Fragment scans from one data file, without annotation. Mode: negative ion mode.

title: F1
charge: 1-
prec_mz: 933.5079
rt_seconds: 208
mzs: [73.0393, 78.9577, 96.0076, 96.9681, 113.0350, 128.0346, 129.1019, 130.0616, 145.8726, 155.0818, 169.0976, 222.1631, 257.1958, 301.0051, 340.1996, 352.1525, 371.2407, 826.4075]
intensities: [45, 100, 45, 74, 64, 32, 32, 52, 31, 34, 90, 30, 46, 67, 37, 39, 30, 31]

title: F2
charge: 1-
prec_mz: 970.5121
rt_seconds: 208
mzs: [78.9577, 92.9269, 96.0076, 96.9681, 113.0711, 121.8394, 127.0512, 128.0346, 282.7614, 301.0051, 404.1822, 719.2098, 913.6578]
intensities: [95, 38, 44, 57, 36, 28, 62, 56, 38, 100, 32, 27, 31]

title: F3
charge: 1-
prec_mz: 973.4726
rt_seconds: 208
mzs: [78.9577, 96.0087, 96.9681, 112.0392, 113.0711, 127.0496, 128.0346, 218.7685, 301.0163]
intensities: [91, 33, 37, 29, 30, 34, 86, 38, 100]

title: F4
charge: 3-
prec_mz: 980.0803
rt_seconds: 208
mzs: [208.1075, 209.0908, 222.1596, 226.1184, 229.1341, 241.1684, 298.1772, 301.0331, 529.9423, 844.0794, 881.4203, 935.4147]
intensities: [82, 45, 48, 61, 43, 100, 46, 68, 64, 29, 31, 30]

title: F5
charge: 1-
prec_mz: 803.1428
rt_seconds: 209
mzs: [72.0957, 78.9577, 92.9269, 96.9681, 98.0243, 103.1131, 128.0331, 229.1341, 238.1572, 301.0051, 316.0498, 348.0247, 353.3260]
intensities: [28, 100, 34, 55, 34, 29, 55, 43, 29, 77, 68, 42, 30]

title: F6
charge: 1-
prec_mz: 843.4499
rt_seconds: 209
mzs: [78.9577, 131.0819, 173.1049, 189.0695, 300.9995, 301.0387, 635.3589, 800.4113]
intensities: [97, 100, 35, 24, 40, 41, 28, 26]

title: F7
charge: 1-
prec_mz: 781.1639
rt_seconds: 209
mzs: [78.9578, 96.9681, 128.0346, 158.9251, 161.9663, 167.0439, 193.0584, 199.9896, 221.0546, 229.1341, 236.0642, 294.0692, 301.0051, 301.0387, 319.0446, 326.0390, 328.0528, 569.9343]
intensities: [83, 26, 31, 19, 15, 35, 16, 18, 23, 21, 65, 58, 36, 16, 17, 100, 19, 16]

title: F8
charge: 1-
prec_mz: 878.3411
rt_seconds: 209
mzs: [78.9577, 88.0394, 96.9589, 96.9681, 113.0337, 113.0711, 127.0496, 128.0346, 143.0452, 146.0449, 288.9665, 301.0107, 474.2606, 539.2839]
intensities: [100, 69, 36, 58, 30, 48, 30, 99, 39, 29, 30, 88, 30, 51]

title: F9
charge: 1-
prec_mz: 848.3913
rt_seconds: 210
mzs: [78.9577, 96.0086, 96.9681, 128.0346, 173.8752, 190.8232, 204.1147, 301.0051, 414.2227, 495.1147, 618.1294]
intensities: [100, 34, 95, 33, 26, 25, 27, 68, 28, 31, 30]

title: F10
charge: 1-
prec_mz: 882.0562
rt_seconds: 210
mzs: [78.9577, 96.0076, 96.9681, 113.0711, 121.9970, 125.0369, 127.0496, 128.0346, 145.0608, 186.0719, 191.0866, 195.8823, 229.1341, 280.8619, 300.9995, 301.0387, 529.9423]
intensities: [91, 29, 54, 38, 26, 28, 40, 54, 44, 30, 28, 26, 81, 49, 62, 57, 100]

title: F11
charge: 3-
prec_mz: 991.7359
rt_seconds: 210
mzs: [208.1075, 226.1184, 227.1145, 229.1341, 293.4584, 301.0051, 649.7307, 757.7121, 833.4143, 961.5009]
intensities: [66, 69, 41, 100, 28, 59, 34, 27, 35, 28]

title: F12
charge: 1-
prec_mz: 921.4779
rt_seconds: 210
mzs: [78.9577, 96.0076, 96.9681, 114.0546, 127.0496, 128.0346, 150.0434, 183.7880, 279.7988, 300.9939, 301.0275, 740.8910]
intensities: [96, 45, 65, 43, 49, 38, 43, 40, 35, 49, 100, 40]

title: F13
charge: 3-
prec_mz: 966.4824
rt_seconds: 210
mzs: [229.1341, 230.2065, 240.1344, 301.0275, 584.6748, 1268.8279]
intensities: [72, 37, 51, 100, 47, 46]

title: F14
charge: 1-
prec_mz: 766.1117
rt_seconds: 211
mzs: [78.9578, 83.9628, 96.9681, 130.8871, 134.0457, 158.9230, 172.0849, 229.1341, 301.0387, 302.7336, 339.0774, 547.5795]
intensities: [100, 12, 47, 28, 19, 23, 13, 32, 23, 14, 16, 14]

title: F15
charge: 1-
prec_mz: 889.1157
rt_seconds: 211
mzs: [61.9442, 78.9577, 96.9681, 128.0331, 167.0833, 229.1341, 276.1076, 301.0331, 340.1996, 472.0838, 536.8854, 872.4714]
intensities: [31, 100, 29, 49, 35, 56, 36, 64, 31, 35, 40, 33]

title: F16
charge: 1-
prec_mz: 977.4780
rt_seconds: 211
mzs: [69.0985, 78.9577, 81.8773, 96.9681, 100.0214, 113.0698, 128.0346, 172.0607, 229.1341, 301.0275]
intensities: [32, 72, 34, 48, 30, 46, 69, 31, 52, 100]

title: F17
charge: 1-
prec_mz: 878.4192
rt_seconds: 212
mzs: [78.9577, 84.0082, 88.0394, 96.9681, 116.0483, 125.0339, 127.0496, 128.0346, 155.0134, 185.8106, 223.0831, 229.1341, 236.0447, 241.0920, 301.0219, 313.1269, 327.8169, 352.0603]
intensities: [77, 36, 39, 47, 40, 40, 93, 58, 35, 40, 42, 60, 34, 82, 100, 37, 43, 36]

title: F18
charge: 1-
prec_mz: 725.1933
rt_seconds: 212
mzs: [82.0161, 83.0241, 91.0545, 98.0232, 137.0717, 158.0598, 229.1341, 230.1355, 255.0755, 285.1035, 286.1056, 329.0952, 330.0969]
intensities: [4, 5, 20, 3, 13, 3, 100, 8, 5, 47, 4, 49, 5]

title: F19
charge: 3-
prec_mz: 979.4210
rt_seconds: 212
mzs: [208.1077, 209.0940, 226.1182, 227.0815, 227.1145, 229.1341, 241.1683, 258.1193, 296.1370, 298.1440, 301.0163, 301.1341, 337.1553, 355.1655, 358.1591, 529.9380, 543.2313, 1923.4117]
intensities: [65, 46, 65, 16, 45, 32, 25, 34, 16, 41, 36, 21, 17, 23, 20, 100, 24, 16]

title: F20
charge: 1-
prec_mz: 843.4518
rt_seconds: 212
mzs: [78.9577, 82.0023, 91.0535, 93.8854, 96.9681, 128.0331, 131.0819, 158.9230, 229.1341, 301.0163]
intensities: [100, 21, 24, 23, 32, 37, 87, 27, 35, 95]

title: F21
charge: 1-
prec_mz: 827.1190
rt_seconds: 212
mzs: [78.9577, 96.9681, 128.0331, 166.9883, 172.8387, 229.1341, 284.9742, 301.0219, 351.0766, 569.6860]
intensities: [60, 46, 58, 26, 29, 56, 28, 100, 37, 25]

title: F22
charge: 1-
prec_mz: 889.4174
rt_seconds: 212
mzs: [78.9585, 96.0076, 96.9681, 98.0243, 119.1028, 127.0512, 128.0346, 188.9301, 229.1341, 237.7435, 290.9542, 301.0051, 302.1013]
intensities: [82, 42, 65, 63, 38, 34, 61, 44, 57, 35, 41, 100, 38]

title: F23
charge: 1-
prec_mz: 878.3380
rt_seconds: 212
mzs: [78.9577, 96.9681, 100.0224, 119.0512, 127.0496, 128.0331, 162.9377, 184.0718, 229.1341, 241.0920, 301.0051, 301.0387, 370.1527, 695.2082, 843.4216]
intensities: [100, 61, 31, 29, 100, 55, 30, 42, 40, 81, 57, 40, 40, 29, 34]

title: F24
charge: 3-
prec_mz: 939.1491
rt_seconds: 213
mzs: [195.0754, 209.0908, 229.1341, 281.1249, 300.9995, 301.0387, 307.1120, 310.1386, 322.2250, 340.2332, 363.1664, 372.3490, 509.2352, 537.3008, 538.3038, 556.4481, 705.3136]
intensities: [17, 61, 33, 38, 28, 33, 16, 31, 27, 19, 16, 15, 18, 100, 29, 16, 31]

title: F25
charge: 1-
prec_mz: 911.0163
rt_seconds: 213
mzs: [69.9976, 78.9585, 96.0076, 127.0496, 128.0346, 176.7810, 229.1341, 292.8118, 301.0107, 309.8164, 310.8199, 324.7986, 558.8940, 643.0793]
intensities: [26, 73, 30, 34, 51, 26, 60, 86, 77, 66, 43, 100, 85, 29]

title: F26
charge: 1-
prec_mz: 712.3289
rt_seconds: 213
mzs: [55.9794, 74.0235, 78.9577, 127.0496, 128.0346, 139.9004, 158.0213, 301.0219, 327.9954]
intensities: [26, 30, 77, 35, 33, 26, 31, 100, 30]

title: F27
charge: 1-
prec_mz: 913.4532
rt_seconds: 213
mzs: [78.9577, 96.9589, 96.9681, 128.0346, 152.9397, 229.1341, 301.0051, 301.0387, 501.5274, 593.5934, 848.1218]
intensities: [78, 68, 76, 77, 44, 100, 92, 64, 46, 44, 52]

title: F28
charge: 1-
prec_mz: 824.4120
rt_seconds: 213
mzs: [78.9578, 91.0535, 94.8954, 96.9589, 96.9681, 98.0233, 116.9093, 116.9270, 229.1343, 230.1390, 301.0163, 329.0950, 330.0971]
intensities: [98, 16, 11, 16, 100, 21, 12, 14, 63, 25, 40, 21, 20]

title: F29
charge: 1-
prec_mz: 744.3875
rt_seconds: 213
mzs: [78.9577, 87.0083, 229.1341, 265.0262, 301.0275, 387.3830, 741.8228]
intensities: [81, 52, 46, 32, 100, 44, 36]

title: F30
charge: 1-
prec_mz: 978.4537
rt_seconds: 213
mzs: [78.9577, 96.9681, 127.0496, 128.0346, 170.0934, 208.1075, 229.1341, 301.0051]
intensities: [86, 62, 51, 100, 34, 36, 84, 86]

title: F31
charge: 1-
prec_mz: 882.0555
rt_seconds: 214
mzs: [78.9577, 96.9681, 128.0346, 135.8923, 229.1335, 280.8569, 301.0275, 488.6618, 529.9404]
intensities: [38, 25, 19, 20, 95, 53, 67, 20, 100]

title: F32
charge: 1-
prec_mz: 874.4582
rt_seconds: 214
mzs: [78.9577, 96.9681, 127.0496, 148.9524, 229.1341, 297.1297, 301.0275, 646.7363]
intensities: [79, 48, 53, 33, 45, 34, 100, 33]

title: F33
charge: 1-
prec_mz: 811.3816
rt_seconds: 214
mzs: [78.9577, 96.0076, 127.0496, 284.8400, 301.0219, 325.0501]
intensities: [39, 41, 28, 29, 100, 29]

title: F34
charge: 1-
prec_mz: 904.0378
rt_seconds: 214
mzs: [78.9577, 96.0076, 96.9681, 98.0233, 110.8896, 128.0346, 229.1341, 253.1655, 301.0107, 488.7314, 529.9423]
intensities: [81, 39, 61, 38, 33, 79, 80, 33, 100, 34, 40]

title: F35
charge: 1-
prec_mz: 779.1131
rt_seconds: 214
mzs: [78.9577, 96.9681, 104.9089, 105.9537, 128.0346, 186.9497, 189.9742, 204.9626, 231.9183, 301.0219, 315.0271, 317.0414, 361.0294, 362.0323, 422.9283, 546.6042]
intensities: [84, 29, 26, 20, 33, 55, 22, 50, 26, 83, 37, 81, 100, 26, 24, 22]

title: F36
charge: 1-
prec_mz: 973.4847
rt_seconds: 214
mzs: [78.9577, 96.9681, 116.9283, 127.0496, 128.0346, 209.0908, 216.8807, 229.1341, 268.6999, 301.0331, 329.0117, 338.8831, 484.1475, 686.5527]
intensities: [95, 59, 36, 74, 52, 46, 33, 100, 38, 59, 35, 31, 32, 35]

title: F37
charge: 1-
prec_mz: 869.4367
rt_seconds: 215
mzs: [78.9577, 96.9681, 127.0496, 128.0331, 129.1035, 301.0051, 301.0387]
intensities: [81, 38, 39, 71, 44, 100, 55]

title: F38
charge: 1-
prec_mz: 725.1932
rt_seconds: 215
mzs: [82.0160, 83.0243, 91.0545, 137.0700, 229.1341, 230.1354, 255.0748, 285.1036, 286.1096, 329.0952, 330.0972]
intensities: [4, 4, 18, 13, 100, 7, 5, 43, 4, 51, 5]

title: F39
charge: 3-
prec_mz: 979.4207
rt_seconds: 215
mzs: [208.1075, 209.0908, 226.1184, 227.1145, 229.1341, 258.1193, 295.4761, 298.1440, 301.0051, 301.0387, 374.1294, 529.9406, 859.0716, 935.3840, 1044.9882]
intensities: [40, 33, 63, 23, 48, 22, 16, 23, 31, 21, 15, 100, 16, 18, 26]

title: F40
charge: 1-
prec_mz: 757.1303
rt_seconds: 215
mzs: [78.9578, 88.0474, 96.9681, 128.0331, 204.9626, 229.1341, 301.0219, 311.9170, 317.0414, 318.3545, 361.0287, 372.3644, 407.6854]
intensities: [100, 20, 30, 31, 53, 25, 71, 26, 55, 22, 60, 23, 22]

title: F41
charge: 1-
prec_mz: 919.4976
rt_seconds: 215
mzs: [78.9577, 96.9681, 112.9847, 127.1265, 128.0346, 198.0157, 222.1240, 252.9883, 271.7855, 301.0331, 882.4044]
intensities: [70, 32, 26, 26, 55, 26, 32, 33, 28, 100, 26]

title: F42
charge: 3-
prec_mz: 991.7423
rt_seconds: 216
mzs: [223.0474, 227.1145, 229.1341, 244.3804, 301.0219, 307.1120, 518.1971, 1371.8406]
intensities: [47, 47, 90, 44, 100, 41, 50, 63]

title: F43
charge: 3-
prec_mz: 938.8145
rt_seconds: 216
mzs: [209.0908, 229.1341, 240.1344, 258.1193, 263.1144, 281.1249, 301.0331, 310.1386, 322.2250, 509.2352, 537.2983, 538.3173, 567.3286, 568.3309, 705.3136, 878.3942, 1112.0599, 1113.0559]
intensities: [91, 33, 17, 29, 23, 48, 24, 23, 24, 40, 100, 26, 35, 24, 22, 18, 19, 17]

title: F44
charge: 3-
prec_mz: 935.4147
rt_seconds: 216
mzs: [227.1145, 229.1341, 241.0920, 301.0275, 516.2146, 557.2381, 651.2802, 705.3136, 868.4188, 878.3942, 889.7095, 905.4127, 935.4115, 1410.0399, 2060.1548]
intensities: [24, 33, 27, 65, 36, 25, 32, 20, 21, 29, 22, 48, 100, 20, 21]

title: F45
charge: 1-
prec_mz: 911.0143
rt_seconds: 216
mzs: [74.0940, 78.9577, 96.9691, 127.0512, 128.0346, 229.1341, 274.8561, 292.8118, 300.9995, 301.0387, 309.8164, 324.7986, 558.8940]
intensities: [30, 98, 54, 39, 65, 39, 32, 61, 63, 59, 43, 100, 70]

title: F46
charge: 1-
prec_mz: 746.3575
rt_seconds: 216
mzs: [78.9577, 82.0159, 91.0321, 91.0535, 96.9681, 114.9583, 128.0346, 137.0719, 197.9050, 225.2268, 229.1339, 255.0747, 285.1031, 301.0219, 329.0953, 351.0766]
intensities: [11, 4, 4, 21, 4, 4, 11, 20, 4, 4, 100, 8, 49, 11, 65, 7]

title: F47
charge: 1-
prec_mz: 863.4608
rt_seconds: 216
mzs: [78.9585, 96.0076, 96.9681, 115.0867, 127.0496, 130.1030, 145.0608, 268.6999, 278.1879, 301.0331, 485.8560, 622.1414]
intensities: [70, 53, 53, 34, 100, 37, 52, 39, 42, 58, 35, 36]

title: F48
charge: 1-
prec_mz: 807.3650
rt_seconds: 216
mzs: [78.9577, 93.8658, 96.9681, 125.0339, 127.0512, 128.0346, 166.9465, 167.0462, 184.0718, 267.9355, 301.0275, 313.1269]
intensities: [100, 18, 31, 18, 23, 30, 19, 58, 23, 20, 52, 27]

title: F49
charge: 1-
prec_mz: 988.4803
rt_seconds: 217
mzs: [78.9577, 96.0076, 96.9681, 127.0496, 128.0346, 180.1023, 208.1075, 229.1341, 300.9995, 301.0387, 568.0983, 637.2544, 662.6685]
intensities: [100, 55, 55, 43, 64, 29, 33, 53, 56, 54, 26, 30, 31]

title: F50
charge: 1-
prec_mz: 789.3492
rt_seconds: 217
mzs: [78.9577, 96.0076, 96.9681, 128.0346, 145.0984, 224.7775, 226.1184, 301.0107, 301.0443]
intensities: [87, 38, 37, 51, 35, 30, 32, 100, 34]

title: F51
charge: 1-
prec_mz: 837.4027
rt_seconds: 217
mzs: [78.9577, 96.9681, 127.0496, 153.8780, 216.9116, 301.0219, 680.8909]
intensities: [95, 36, 34, 28, 29, 100, 33]

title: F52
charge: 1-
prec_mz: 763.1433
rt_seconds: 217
mzs: [78.9585, 96.9681, 128.0331, 128.8880, 184.0960, 229.1341, 289.1195, 301.0331, 329.0950, 345.0607, 511.5003, 512.7570, 549.3998]
intensities: [100, 55, 56, 38, 31, 75, 38, 77, 38, 56, 36, 38, 38]

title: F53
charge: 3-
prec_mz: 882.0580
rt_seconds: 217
mzs: [229.1341, 280.8619, 290.0877, 300.9939, 301.0275, 329.0886, 336.8830, 371.4866, 394.8895, 408.6326, 511.9352, 529.9434, 530.9521, 559.1068, 845.5028, 873.2466, 1294.0896, 1480.8060]
intensities: [11, 7, 5, 5, 10, 5, 9, 4, 8, 4, 7, 100, 6, 4, 5, 4, 4, 4]

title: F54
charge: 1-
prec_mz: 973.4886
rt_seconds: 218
mzs: [78.9577, 96.0076, 96.9691, 115.9960, 127.0496, 128.0346, 165.1025, 209.0908, 301.0331, 322.0326, 510.9791]
intensities: [100, 51, 59, 36, 96, 98, 47, 66, 86, 40, 37]

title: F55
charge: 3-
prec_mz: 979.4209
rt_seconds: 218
mzs: [209.0908, 226.6706, 229.1341, 301.0331, 461.9544, 529.9423, 892.3936, 1089.0540]
intensities: [56, 37, 61, 79, 35, 100, 52, 36]

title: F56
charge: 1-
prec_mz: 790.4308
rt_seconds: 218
mzs: [78.9577, 84.9956, 96.0076, 96.9681, 98.0243, 128.0346, 129.0264, 143.0452, 145.0965, 209.0908, 236.8175, 301.0051, 356.3685, 670.5020]
intensities: [100, 41, 54, 77, 42, 82, 33, 76, 54, 39, 35, 100, 41, 45]

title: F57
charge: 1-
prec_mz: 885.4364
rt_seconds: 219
mzs: [64.9735, 78.9577, 83.9710, 96.9681, 105.9759, 127.0496, 128.0346, 207.1536, 229.7684, 301.0331, 329.9298, 576.3566, 823.1780]
intensities: [36, 100, 40, 78, 40, 56, 39, 39, 46, 90, 40, 41, 48]

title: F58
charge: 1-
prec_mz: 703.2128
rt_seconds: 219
mzs: [78.9580, 82.0159, 83.0234, 91.0536, 96.9682, 128.0331, 137.0699, 158.0597, 229.1343, 230.1360, 273.1222, 285.1034, 300.9995, 301.0387, 307.1120, 329.0950]
intensities: [9, 4, 4, 23, 10, 4, 15, 5, 100, 10, 8, 5, 3, 4, 11, 3]

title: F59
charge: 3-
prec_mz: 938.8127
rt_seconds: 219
mzs: [201.0749, 201.0994, 209.0713, 209.0940, 229.1341, 274.5335, 281.1249, 301.0219, 537.2997, 621.2593, 745.1963, 968.8401, 2034.4979, 2475.8484]
intensities: [25, 28, 29, 100, 36, 38, 35, 77, 81, 31, 30, 32, 32, 32]

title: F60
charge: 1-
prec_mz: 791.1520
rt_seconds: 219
mzs: [78.9577, 86.0235, 112.0507, 128.0331, 143.0452, 145.0984, 165.1025, 229.1341, 272.0888, 301.0051]
intensities: [100, 39, 39, 97, 97, 63, 42, 47, 56, 67]

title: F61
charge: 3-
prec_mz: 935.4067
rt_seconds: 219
mzs: [203.4059, 238.0823, 267.6016, 300.9939, 301.0331, 428.5294, 485.2473, 503.0865, 516.2272, 547.3045, 591.2869, 1473.8568]
intensities: [35, 62, 38, 57, 97, 40, 45, 38, 100, 57, 41, 55]

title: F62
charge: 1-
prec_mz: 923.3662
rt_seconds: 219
mzs: [64.9280, 78.9577, 96.9681, 127.0496, 128.0331, 154.0934, 210.7527, 224.0377, 301.0275, 311.3795, 375.3052, 430.3158]
intensities: [29, 100, 78, 54, 63, 38, 29, 32, 85, 35, 33, 32]

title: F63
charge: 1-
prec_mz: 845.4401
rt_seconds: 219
mzs: [78.9577, 86.1135, 92.9269, 93.0858, 96.9681, 127.0496, 209.0940, 229.1341, 271.0367, 301.0275, 328.7044]
intensities: [100, 28, 33, 26, 67, 53, 36, 85, 32, 77, 30]

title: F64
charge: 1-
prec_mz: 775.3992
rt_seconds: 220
mzs: [78.9577, 113.0337, 119.0498, 130.0871, 258.9627, 300.9995, 301.0331, 396.7069, 588.5182, 687.3452]
intensities: [100, 33, 39, 51, 34, 52, 83, 36, 33, 38]

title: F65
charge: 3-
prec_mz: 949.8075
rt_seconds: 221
mzs: [203.5430, 208.1075, 227.7589, 229.1341, 301.0051, 301.0443, 303.9189, 533.2184, 834.3708, 1396.6639]
intensities: [48, 47, 41, 51, 100, 45, 44, 61, 40, 44]

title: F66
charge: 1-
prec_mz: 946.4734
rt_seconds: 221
mzs: [78.9577, 96.0076, 96.9681, 127.0512, 128.0331, 170.7933, 222.1240, 249.8811, 301.0051, 318.7634, 537.1927, 544.4566]
intensities: [100, 56, 45, 35, 46, 31, 47, 34, 60, 34, 33, 33]

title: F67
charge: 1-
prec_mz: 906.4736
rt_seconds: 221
mzs: [75.0871, 78.9577, 96.9681, 109.0158, 127.0496, 224.9802, 301.0051, 301.0443, 578.9350]
intensities: [30, 100, 73, 39, 53, 31, 82, 44, 38]

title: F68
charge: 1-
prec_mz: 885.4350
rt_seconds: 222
mzs: [78.9577, 96.9681, 128.0331, 226.1184, 301.0051, 301.0387, 503.9962, 562.9155, 616.0066]
intensities: [85, 100, 48, 40, 98, 53, 42, 53, 47]

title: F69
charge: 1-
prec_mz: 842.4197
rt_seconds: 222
mzs: [78.9575, 96.9681, 128.0331, 222.0423, 301.0219]
intensities: [100, 62, 43, 23, 69]

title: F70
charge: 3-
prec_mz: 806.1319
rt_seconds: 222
mzs: [193.8295, 217.1244, 223.1082, 240.9273, 250.1654, 271.7182, 301.0219, 312.9485, 429.9901, 448.0061, 469.3211, 490.0121, 762.3910, 1035.5155]
intensities: [20, 21, 21, 25, 24, 22, 38, 42, 30, 48, 26, 100, 47, 23]

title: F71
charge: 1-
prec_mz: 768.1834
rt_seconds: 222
mzs: [78.9576, 96.9681, 134.0457, 158.9251, 229.1341, 267.0385, 301.0219, 328.0592, 339.0774, 412.3647, 483.7703, 641.1057]
intensities: [100, 21, 11, 10, 7, 6, 24, 7, 13, 7, 6, 6]

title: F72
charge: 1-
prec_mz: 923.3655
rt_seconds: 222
mzs: [78.9577, 96.9681, 127.0496, 128.0331, 301.0331, 609.9945]
intensities: [85, 67, 49, 100, 76, 45]

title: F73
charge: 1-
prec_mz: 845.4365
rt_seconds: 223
mzs: [78.9577, 85.0402, 96.9681, 116.8836, 127.0496, 128.0346, 156.0776, 186.7824, 209.0940, 301.0107, 329.0886, 592.6010]
intensities: [100, 30, 29, 31, 57, 62, 33, 36, 44, 97, 38, 40]

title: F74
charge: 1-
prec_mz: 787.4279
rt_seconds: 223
mzs: [78.9577, 128.0331, 186.2000, 301.0331, 342.9374]
intensities: [100, 78, 28, 100, 30]

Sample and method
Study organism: Rattus norvegicus
Mass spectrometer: Thermo Q Exactive HF-X Orbitrap
Method: negative ion mode, reversed phase HSS T3
Run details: chromatography: Reversed phase; ACQUITY UPLC HSS T3 (100 x 2.1mm,1.8um); material: Rat H9C2 cell line
Project: The metabolic effects of succinylation and desuccinylation of HADHB at lysine 292
